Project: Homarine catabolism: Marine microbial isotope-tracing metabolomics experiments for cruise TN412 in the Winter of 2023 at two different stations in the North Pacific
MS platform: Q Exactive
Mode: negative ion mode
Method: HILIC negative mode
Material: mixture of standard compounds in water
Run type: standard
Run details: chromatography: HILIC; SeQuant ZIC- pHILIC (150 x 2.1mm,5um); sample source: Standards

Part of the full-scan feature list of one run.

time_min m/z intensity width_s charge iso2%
3.10 115.002 4.3e4 18 - -
3.12 93.028 4.0e4 15 - -
3.13 237.089 3.6e4 6 - -
3.16 214.080 1.3e5 51 - -
3.16 148.069 4.8e4 17 - -
3.18 284.268 9.9e4 27 - -
3.18 312.011 4.9e4 25 - -
3.19 257.939 3.7e4 11 - -
3.23 171.138 3.9e4 16 - -
3.24 199.170 4.2e4 46 - -
3.24 311.169 3.7e4 13 - -
3.26 61.017 3.4e5 13 - -
3.26 99.925 3.8e4 12 - -
3.27 212.239 3.8e4 6 - -
3.29 214.081 1.2e5 20 - -
3.29 148.112 3.8e4 10 - -
3.30 400.868 5.8e4 61 - -
3.32 61.036 8.3e4 68 - -
3.33 134.894 4.0e4 24 - -
3.33 169.051 3.8e4 5 - -
3.35 80.964 4.4e5 9 - -
3.38 471.943 1.1e5 7 - -
3.38 112.039 4.4e4 19 - -
3.39 66.008 4.2e5 4 - -
3.39 124.050 3.3e5 24 - -
3.39 122.035 2.9e5 14 - -
3.39 134.046 2.7e5 7 - -
3.39 112.050 9.6e4 5 - -
3.39 140.046 8.2e4 6 - -
3.39 76.003 4.5e4 5 - -
3.39 176.082 4.4e4 4 - -
3.41 203.093 5.1e4 15 - -
3.41 128.034 4.1e4 6 - -
3.41 72.992 3.8e4 7 - -
3.44 199.073 5.5e4 17 - -
3.44 121.059 4.1e4 20 - -
3.44 109.941 3.9e4 60 - -
3.44 191.057 3.7e4 21 - -
3.44 230.104 3.6e4 9 - -
3.45 61.027 7.5e4 12 - -
3.45 90.970 4.9e4 33 - -
3.45 79.956 3.8e4 13 - -
3.47 76.969 2.8e5 62 - -
3.48 105.045 3.6e5 17 - -
3.50 108.056 3.8e5 23 - -
3.50 61.115 1.8e5 17 - -
3.50 100.003 4.1e4 14 - -
3.50 151.050 3.9e4 13 - -
3.50 227.202 3.6e4 13 - -
3.51 61.017 2.9e5 6 - -
3.51 93.033 2.6e5 23 - -
3.51 157.011 4.5e4 7 - -
3.53 93.018 5.3e4 25 - -
3.53 94.003 4.9e4 9 - -
3.53 68.024 4.9e4 6 - -
3.53 96.019 3.7e4 13 - -
3.53 171.138 3.6e4 7 - -
3.55 138.030 5.3e4 26 - -
3.55 139.070 5.2e4 10 - -
3.55 125.071 3.8e4 10 - -
3.56 92.049 1.3e5 31 - -
3.56 212.236 4.9e4 23 - -
3.58 214.080 1.3e5 48 - -
3.58 235.121 9.3e4 139 - -
3.58 283.637 4.4e4 167 - -
3.58 123.948 4.0e4 7 - -
3.58 221.154 3.7e4 16 - -
3.59 61.027 7.4e4 18 - -
3.59 151.062 6.5e4 14 - -
3.59 212.132 4.8e4 103 - -
3.59 93.019 4.5e4 30 - -
3.59 134.059 4.3e4 20 - -
3.59 117.045 3.8e4 23 - -
3.61 300.979 6.4e4 39 - -
3.61 104.042 4.2e4 15 - -
3.61 95.975 3.6e4 10 - -
3.62 114.935 7.0e4 25 - -
3.62 148.112 4.7e4 27 - -
3.62 212.017 3.9e4 47 - -
3.65 122.035 2.1e5 12 - -
3.65 112.998 6.6e4 19 - -
3.65 146.046 4.7e4 7 - -
3.65 337.906 4.4e4 7 - -
3.67 311.169 4.2e4 18 - -
3.68 147.030 4.3e4 8 - -
3.73 169.051 4.9e4 8 - -
3.74 165.111 5.6e4 31 - -
3.74 312.011 4.3e4 12 - -
3.74 61.043 3.7e4 22 - -
3.76 157.011 4.2e4 7 - -
3.76 78.966 3.6e4 12 - -
3.77 105.045 4.3e5 11 - -
3.77 72.992 4.4e4 23 - -
3.77 131.043 4.2e4 14 - -
3.77 283.630 3.6e4 27 - -
3.79 117.055 4.3e5 20 - -
3.79 135.050 2.0e5 31 - -
3.79 129.091 6.3e4 97 - -
3.79 95.975 4.3e4 12 - -
3.80 149.082 5.2e4 18 - -
3.82 243.100 4.3e4 13 - -
3.83 105.045 4.3e5 8 - -
3.83 136.051 3.9e5 13 - -
3.83 131.035 3.7e5 16 - -
3.83 135.043 7.3e4 25 - -
3.83 205.072 5.7e4 16 - -
3.83 199.073 5.2e4 41 - -
3.83 237.089 5.0e4 6 - -
3.83 227.105 4.8e4 9 - -
3.83 123.030 4.3e4 8 - -
3.85 191.057 4.3e4 30 - -
3.87 76.987 1.9e5 9 - -
3.87 473.283 4.9e4 25 - -
3.87 221.154 3.6e4 9 - -
3.88 72.008 6.1e4 33 - -
3.88 337.906 3.8e4 13 - -
3.91 250.094 2.8e5 33 1 -
3.91 214.082 1.3e5 6 - -
3.91 272.077 1.0e5 18 - -
3.91 141.055 5.6e4 30 - -
3.93 76.969 3.2e5 33 - -
3.93 185.045 1.1e5 27 - -
3.93 135.970 8.8e4 65 - -
3.93 110.024 5.2e4 33 - -
3.93 171.138 4.2e4 66 - -
3.94 80.916 2.5e5 10 - -
3.94 113.060 1.0e5 21 - -
3.99 112.998 4.3e4 10 - -
4.00 134.894 5.3e4 29 - -
4.02 93.033 2.2e5 53 - -
4.02 109.941 4.8e4 19 - -
4.02 312.012 4.0e4 5 - -
4.03 140.045 7.0e4 23 - -
4.03 117.019 5.9e4 36 - -
4.03 146.046 5.4e4 25 - -
4.03 211.073 5.0e4 27 - -
4.03 149.054 4.6e4 6 - -
4.03 115.050 4.2e4 11 - -
4.03 119.035 4.1e4 12 - -
4.05 105.045 4.5e5 11 - -
4.05 107.043 3.9e5 38 - -
4.05 118.040 3.9e5 7 - -
4.05 146.035 1.1e5 6 - -
4.05 179.057 8.0e4 7 - -
4.05 191.093 7.3e4 16 - -
4.05 155.035 6.0e4 11 - -
4.05 201.089 5.4e4 22 - -
4.05 243.100 4.6e4 11 - -
4.05 176.057 4.5e4 5 - -
4.05 169.051 4.2e4 30 - -
4.05 125.071 3.8e4 7 - -
4.06 61.036 7.0e4 27 - -
4.06 93.045 5.7e4 25 - -
4.08 137.071 3.6e4 17 - -
4.09 230.105 3.7e4 11 - -
4.11 80.964 4.1e5 5 - -
4.11 76.969 3.2e5 9 - -
4.11 473.283 4.2e4 5 - -
4.11 178.061 3.9e4 10 - -
4.11 61.043 3.7e4 7 - -
4.11 132.039 3.7e4 9 - -
4.12 78.918 2.9e5 30 - -
4.15 130.040 4.4e5 33 1 -
4.15 80.964 4.3e5 4 - -
4.15 61.027 6.7e4 28 - -
4.15 159.030 3.8e4 7 - -
4.17 117.045 6.0e4 18 - -
4.18 61.017 3.4e5 6 - -
4.18 211.912 7.4e4 19 - -
4.18 283.630 4.1e4 18 - -
4.18 100.003 4.0e4 6 - -
4.18 227.202 3.9e4 16 - -
4.20 120.056 4.5e5 4 - -
4.20 80.916 3.7e5 26 - -
4.20 114.935 6.1e4 22 - -
4.20 176.057 4.7e4 13 - -
4.20 189.089 4.2e4 16 - -
4.20 218.104 4.2e4 14 - -
4.20 134.894 4.1e4 14 - -
4.22 214.081 1.2e5 11 - -
4.22 227.105 5.0e4 19 - -
4.22 199.170 4.2e4 37 - -
4.22 212.236 4.0e4 6 - -
4.23 115.039 2.7e5 10 - -
4.23 109.941 5.3e4 16 - -
4.23 242.105 3.9e4 7 - -
4.26 72.008 5.8e4 36 - -
4.29 80.964 3.9e5 5 - -
4.29 138.030 5.7e4 47 - -
4.29 112.050 4.5e4 36 - -
4.31 400.868 4.2e4 12 - -
4.32 76.969 3.6e5 14 - -
4.32 194.905 5.0e4 14 - -
4.32 110.957 4.5e4 7 - -
4.34 125.071 5.0e4 17 - -
4.35 148.112 4.1e4 15 - -
4.37 80.964 4.1e5 6 - -
4.37 144.974 5.9e4 5 - -
4.38 129.055 1.2e5 100 - -
4.38 473.283 4.2e4 17 - -
